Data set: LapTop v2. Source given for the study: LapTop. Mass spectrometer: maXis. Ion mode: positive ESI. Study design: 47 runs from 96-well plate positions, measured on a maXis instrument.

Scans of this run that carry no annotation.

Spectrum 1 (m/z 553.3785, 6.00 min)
mz:63.0190 ab:28
mz:106.8757 ab:35
mz:141.0565 ab:33
mz:151.1111 ab:28
mz:165.0902 ab:74
mz:166.0929 ab:36
mz:201.1673 ab:34
mz:211.0905 ab:52
mz:227.1289 ab:38
mz:291.1879 ab:32
mz:307.7118 ab:33
mz:343.2398 ab:58
mz:353.2259 ab:27
mz:365.2287 ab:37
mz:430.2220 ab:27
mz:511.3219 ab:27
mz:551.3505 ab:100
mz:551.4205 ab:27

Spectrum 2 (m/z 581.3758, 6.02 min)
mz:125.0981 ab:18
mz:171.1038 ab:23
mz:211.0928 ab:30
mz:227.1301 ab:42
mz:301.1408 ab:92
mz:302.1451 ab:26
mz:303.1482 ab:11
mz:305.2100 ab:17
mz:371.2430 ab:17
mz:372.2374 ab:12
mz:391.2075 ab:13
mz:393.2239 ab:100
mz:394.2269 ab:24
mz:437.2147 ab:26
mz:438.2119 ab:18
mz:578.3685 ab:17
mz:579.3193 ab:68
mz:579.3756 ab:19

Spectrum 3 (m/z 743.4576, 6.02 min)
mz:97.1007 ab:4
mz:107.0849 ab:7
mz:109.1023 ab:4
mz:125.0960 ab:13
mz:171.1015 ab:24
mz:184.0726 ab:4
mz:189.1147 ab:6
mz:227.1297 ab:9
mz:239.2340 ab:7
mz:245.1391 ab:6
mz:313.2747 ab:9
mz:315.1434 ab:4
mz:483.3657 ab:100
mz:484.3716 ab:27
mz:485.3729 ab:6
mz:739.9800 ab:5
mz:740.4734 ab:4
mz:741.4493 ab:6

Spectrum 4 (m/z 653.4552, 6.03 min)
mz:107.0863 ab:15
mz:125.0007 ab:18
mz:153.0894 ab:14
mz:157.1035 ab:18
mz:159.1166 ab:12
mz:170.1090 ab:12
mz:184.0745 ab:76
mz:191.1366 ab:19
mz:203.1410 ab:12
mz:209.1293 ab:16
mz:375.2494 ab:14
mz:385.2171 ab:12
mz:465.2993 ab:21
mz:466.3086 ab:13
mz:649.4282 ab:13
mz:650.4228 ab:18
mz:651.4099 ab:100
mz:651.9140 ab:70

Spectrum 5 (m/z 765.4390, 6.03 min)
mz:171.1042 ab:16
mz:203.0558 ab:11
mz:227.1290 ab:12
mz:245.1408 ab:9
mz:265.0051 ab:14
mz:283.0190 ab:100
mz:284.0237 ab:19
mz:415.2246 ab:15
mz:449.2279 ab:12
mz:483.3702 ab:11
mz:505.3534 ab:51
mz:506.3563 ab:23
mz:523.3642 ab:11
mz:745.3952 ab:10
mz:761.4897 ab:9
mz:761.5307 ab:8
mz:763.4314 ab:20
mz:763.4946 ab:9

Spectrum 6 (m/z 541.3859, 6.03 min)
mz:173.0821 ab:10
mz:173.1292 ab:8
mz:227.1599 ab:8
mz:261.1109 ab:100
mz:262.1094 ab:30
mz:265.1422 ab:24
mz:267.1561 ab:26
mz:279.2378 ab:8
mz:301.1414 ab:15
mz:302.1342 ab:9
mz:327.1534 ab:9
mz:329.2140 ab:8
mz:333.2079 ab:11
mz:341.2068 ab:9
mz:403.2377 ab:8
mz:538.3431 ab:14
mz:539.3019 ab:13
mz:539.3527 ab:56

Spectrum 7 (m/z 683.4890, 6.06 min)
mz:125.0955 ab:53
mz:145.1027 ab:64
mz:147.1188 ab:42
mz:157.0999 ab:39
mz:169.0958 ab:59
mz:171.0606 ab:46
mz:184.0755 ab:84
mz:227.1321 ab:100
mz:341.1993 ab:33
mz:406.3171 ab:33
mz:435.2156 ab:41
mz:503.3337 ab:40
mz:537.3577 ab:33
mz:597.3322 ab:42
mz:651.3950 ab:56
mz:679.4340 ab:34
mz:680.4351 ab:50
mz:681.4349 ab:87

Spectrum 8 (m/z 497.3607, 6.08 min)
mz:119.0865 ab:77
mz:139.0447 ab:55
mz:149.0577 ab:100
mz:159.1144 ab:62
mz:161.0971 ab:65
mz:163.1489 ab:55
mz:197.0793 ab:75
mz:207.0961 ab:57
mz:209.1202 ab:54
mz:211.1083 ab:73
mz:219.2140 ab:59
mz:225.1136 ab:55
mz:301.8627 ab:57
mz:323.2557 ab:80
mz:435.2986 ab:55
mz:459.3793 ab:62
mz:494.3182 ab:87
mz:495.3181 ab:98

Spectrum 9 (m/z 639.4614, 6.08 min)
mz:107.0889 ab:14
mz:121.1001 ab:11
mz:135.0800 ab:12
mz:161.0922 ab:11
mz:167.1061 ab:17
mz:184.0723 ab:100
mz:185.0748 ab:12
mz:185.0977 ab:12
mz:277.1518 ab:14
mz:279.2032 ab:15
mz:347.2218 ab:15
mz:365.1356 ab:66
mz:435.3141 ab:13
mz:451.3102 ab:11
mz:607.8901 ab:11
mz:636.4615 ab:13
mz:637.3672 ab:17
mz:637.4100 ab:16

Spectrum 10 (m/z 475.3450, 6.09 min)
mz:135.0800 ab:25
mz:157.0894 ab:63
mz:177.1107 ab:41
mz:199.1622 ab:25
mz:205.1271 ab:33
mz:235.1418 ab:25
mz:252.1648 ab:26
mz:253.1987 ab:26
mz:265.1692 ab:29
mz:267.0524 ab:25
mz:270.3380 ab:26
mz:275.1591 ab:29
mz:283.0959 ab:28
mz:309.2351 ab:25
mz:473.2877 ab:44
mz:473.3005 ab:32
mz:473.3343 ab:71
mz:473.3454 ab:100

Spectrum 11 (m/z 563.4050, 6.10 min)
mz:151.1131 ab:26
mz:171.1237 ab:20
mz:211.0950 ab:42
mz:218.1230 ab:20
mz:261.1097 ab:23
mz:271.2609 ab:26
mz:283.1059 ab:23
mz:291.1627 ab:34
mz:321.2448 ab:21
mz:351.2371 ab:25
mz:377.2337 ab:20
mz:377.2697 ab:26
mz:445.2477 ab:21
mz:484.2832 ab:21
mz:560.3649 ab:32
mz:561.3403 ab:100
mz:561.3818 ab:91
mz:561.4374 ab:25

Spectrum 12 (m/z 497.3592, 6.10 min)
mz:97.0613 ab:36
mz:133.1002 ab:37
mz:136.8609 ab:35
mz:137.0621 ab:47
mz:167.1058 ab:35
mz:177.1272 ab:37
mz:179.1809 ab:35
mz:181.1187 ab:36
mz:197.0932 ab:41
mz:209.1137 ab:51
mz:245.1461 ab:51
mz:262.1519 ab:35
mz:277.2014 ab:38
mz:277.2444 ab:50
mz:367.8572 ab:54
mz:476.2733 ab:35
mz:477.3284 ab:41
mz:495.3288 ab:100
